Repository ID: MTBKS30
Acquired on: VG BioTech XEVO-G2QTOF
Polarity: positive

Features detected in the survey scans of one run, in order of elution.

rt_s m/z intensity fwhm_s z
647 112.521 1.7e2 2 -
647 91.505 2.1e2 1 -
648 607.269 2.0e2 1 -
648 608.262 1.6e2 1 -
648 91.499 1.2e2 4 -
648 223.986 1.2e2 1 -
648 112.517 2.1e2 1 -
648 190.956 1.9e2 4 -
648 147.930 1.7e2 4 -
648 102.127 1.4e2 2 -
649 171.150 1.8e2 2 -
649 408.362 1.3e2 3 -
650 223.989 2.4e2 1 -
650 415.289 1.4e2 3 -
650 101.063 1.2e2 2 -
652 265.254 2.1e2 4 -
652 591.388 3.9e2 4 -
652 240.156 2.9e2 4 -
652 284.905 1.5e2 4 -
652 333.303 1.2e2 4 -
653 245.223 2.1e2 6 -
653 265.258 2.0e2 5 -
653 259.204 1.6e2 2 -
653 679.436 1.6e2 4 -
653 378.360 1.2e2 2 -
653 237.224 1.2e2 4 -
653 295.224 1.9e2 5 -
653 282.277 1.6e2 3 -
653 251.044 1.3e2 5 -
653 163.037 2.4e2 2 -
653 371.257 1.7e2 1 -
653 269.246 1.7e2 6 -
653 255.196 1.3e2 3 -
653 299.263 1.3e2 2 -
653 123.118 1.2e2 5 -
654 482.405 3.0e2 2 -
654 607.252 2.3e2 2 -
654 465.383 1.9e2 5 -
654 731.363 1.8e2 2 -
654 723.463 1.6e2 3 -
654 526.432 2.7e2 7 -
654 123.115 2.4e2 2 -
654 100.077 1.7e2 5 -
654 247.242 1.6e2 6 -
654 285.220 1.5e2 2 -
654 173.129 1.4e2 5 -
654 151.093 1.2e2 1 -
654 182.962 1.8e2 5 -
654 204.139 1.6e2 8 -
655 547.362 3.5e2 4 -
655 227.202 2.4e2 4 -
655 702.534 1.8e2 2 -
655 449.104 1.8e2 6 -
655 235.206 1.8e2 4 -
655 299.251 1.7e2 6 -
655 236.148 1.7e2 4 -
655 182.989 1.4e2 2 -
655 459.302 3.4e2 6 -
655 635.419 3.4e2 3 -
655 570.459 3.0e2 5 -
655 482.413 2.8e2 5 -
655 109.098 2.4e2 4 -
655 466.410 2.2e2 8 -
655 95.086 2.0e2 8 -
655 137.132 2.0e2 11 -
655 518.365 1.6e2 2 -
655 449.113 1.5e2 3 -
655 151.097 1.4e2 5 -
655 280.256 1.4e2 3 -
656 591.380 2.3e2 2 -
656 658.507 2.3e2 4 -
656 335.195 2.0e2 10 -
656 213.223 1.7e2 4 -
656 226.181 1.6e2 5 -
656 97.102 1.6e2 9 -
656 459.323 3.7e2 3 -
656 438.384 2.7e2 7 -
656 317.212 2.6e2 4 -
656 102.130 2.0e2 7 -
656 279.087 1.4e2 7 -
656 235.183 1.4e2 9 -
656 381.085 1.2e2 3 -
657 181.124 4.2e2 3 -
657 421.343 2.3e2 4 -
657 100.076 2.3e2 5 -
657 614.488 2.1e2 4 -
657 279.098 2.0e2 3 -
657 182.985 2.0e2 6 -
657 599.415 2.0e2 3 -
657 321.217 1.9e2 9 -
657 299.256 1.8e2 4 -
657 592.393 1.5e2 6 -
657 285.280 1.4e2 7 -
657 547.353 3.1e2 3 -
657 438.373 2.8e2 4 -
657 265.248 2.7e2 3 -
657 327.236 1.8e2 5 -
657 293.217 1.7e2 9 -
657 263.235 1.6e2 7 -
657 350.326 1.2e2 4 -
